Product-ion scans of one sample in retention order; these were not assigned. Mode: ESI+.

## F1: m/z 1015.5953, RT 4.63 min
**LOW ABUNDANCE (up to 15%)** 209.139, 337.257, 338.252, 462.154, 464.278, 466.276, 480.216, 482.299, 484.329, 498.208, 500.290, 501.259, 517.305, 518.302, 1015.604
**LESS ABUNDANT (15 to 50%)** 463.268, 481.279, 499.292
**ABUNDANT (over 50%)** 462.267, 480.281, 498.290, 516.296

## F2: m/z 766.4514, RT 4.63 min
**LOW ABUNDANCE (up to 15%)** 165.125, 213.160, 261.746, 320.244, 337.252, 463.218, 464.228, 465.300, 482.287, 483.279, 498.227, 500.302, 501.265, 516.222, 517.308, 518.296
**LESS ABUNDANT (15 to 50%)** 463.271, 464.280, 481.279, 499.291, 516.297
**ABUNDANT (over 50%)** 462.268, 480.274, 498.285

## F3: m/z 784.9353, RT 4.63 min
**LOW ABUNDANCE (up to 15%)** 337.253, 340.138, 413.268, 462.100, 462.172, 464.280, 465.278, 482.284, 483.288, 500.280, 517.305, 518.172, 538.169, 539.182, 540.286, 554.248
**LESS ABUNDANT (15 to 50%)** 463.264, 480.276, 481.275, 499.294, 516.297, 539.281
**ABUNDANT (over 50%)** 462.267, 498.286, 538.280

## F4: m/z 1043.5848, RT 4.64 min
**LOW ABUNDANCE (up to 15%)** 463.267, 464.245, 480.226, 481.277, 482.293, 498.220, 500.298, 516.199, 516.519, 518.311, 519.300, 538.284, 539.276, 540.299, 697.064, 1033.488, 1034.562, 1034.600
**LESS ABUNDANT (15 to 50%)** 462.267, 480.276, 498.290, 499.291, 516.298, 517.306, 533.322, 534.333, 1033.604
**ABUNDANT (over 50%)** 1031.593, 1032.594

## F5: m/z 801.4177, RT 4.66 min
**LOW ABUNDANCE (up to 15%)** 145.102, 231.115, 329.184, 337.261, 464.256, 499.302, 516.263, 517.295, 533.321, 538.297
**LESS ABUNDANT (15 to 50%)** 463.261, 480.289, 498.289, 516.311
**ABUNDANT (over 50%)** 462.265

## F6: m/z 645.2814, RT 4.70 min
**LOW ABUNDANCE (up to 15%)** 129.100, 145.057, 187.108, 215.136, 281.204, 300.199, 334.117, 337.251, 554.182, 556.241, 557.262, 558.217, 572.260, 573.274
**LESS ABUNDANT (15 to 50%)** 555.250
**ABUNDANT (over 50%)** 554.244

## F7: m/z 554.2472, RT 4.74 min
**LOW ABUNDANCE (up to 15%)** 157.078, 183.110, 383.240, 395.257, 396.262, 463.265, 479.209, 484.253, 500.223, 518.228, 520.274
**LESS ABUNDANT (15 to 50%)** 148.004, 502.274, 536.230
**ABUNDANT (over 50%)** 554.243

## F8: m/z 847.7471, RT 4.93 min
**LOW ABUNDANCE (up to 15%)** 171.076, 199.074, 201.127, 202.090, 205.101, 215.106, 218.089, 243.051, 261.063, 261.091, 300.148, 307.128, 316.146, 318.130, 348.123, 363.143, 405.201, 429.190, 477.162, 576.254, 577.199, 735.368, 754.851
**LESS ABUNDANT (15 to 50%)** 102.054, 104.052, 130.051, 171.115, 173.090, 243.080, 288.117, 306.130, 344.128, 362.144
**ABUNDANT (over 50%)** 201.087, 217.083, 235.092

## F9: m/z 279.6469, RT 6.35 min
**LOW ABUNDANCE (up to 15%)** 86.097, 95.078, 95.091, 98.985, 102.868, 104.113, 105.108, 110.973, 112.990, 122.098, 123.115, 146.993, 154.947, 158.936, 165.005, 169.051, 172.147, 176.944, 180.957, 190.961, 191.110, 198.965, 216.968, 219.059, 228.975, 247.973
**LESS ABUNDANT (15 to 50%)** 124.999, 181.024, 240.097
**ABUNDANT (over 50%)** 184.072

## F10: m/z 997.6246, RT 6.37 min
**LOW ABUNDANCE (up to 15%)** 105.107, 159.090, 185.080, 186.020, 186.081, 337.280, 478.301, 479.302, 502.326, 520.188, 522.252, 522.343
**LESS ABUNDANT (15 to 50%)** 521.345
**ABUNDANT (over 50%)** 184.072, 520.338

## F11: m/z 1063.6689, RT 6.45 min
**LOW ABUNDANCE (up to 15%)** 184.072, 502.330, 522.347, 526.332, 542.321, 543.328, 546.345, 623.433, 647.443, 1061.652
**LESS ABUNDANT (15 to 50%)** 104.107, 521.342, 545.342, 1063.672
**ABUNDANT (over 50%)** 520.339, 544.339

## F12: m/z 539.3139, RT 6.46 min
**LOW ABUNDANCE (up to 15%)** 86.096, 95.084, 146.982, 153.127, 240.101, 319.190, 337.276, 355.204, 473.194, 474.141, 474.194, 484.249, 502.264, 502.322, 503.320
**LESS ABUNDANT (15 to 50%)** 184.072
**ABUNDANT (over 50%)** 104.106, 483.248

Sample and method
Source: Mus musculus
Instrument: maXis
Sample: background: antibiotic treated (ampicillin, vancomycin, neomycin, metronidazole); health: healthy; extract: methanol-water (7:3); method: C18 reverse phase, ESI positive, maXis Impact HD; material: esophagus; treatment: gavage of Taurocholic acid
Study: Antibiotic Mice All Tissue
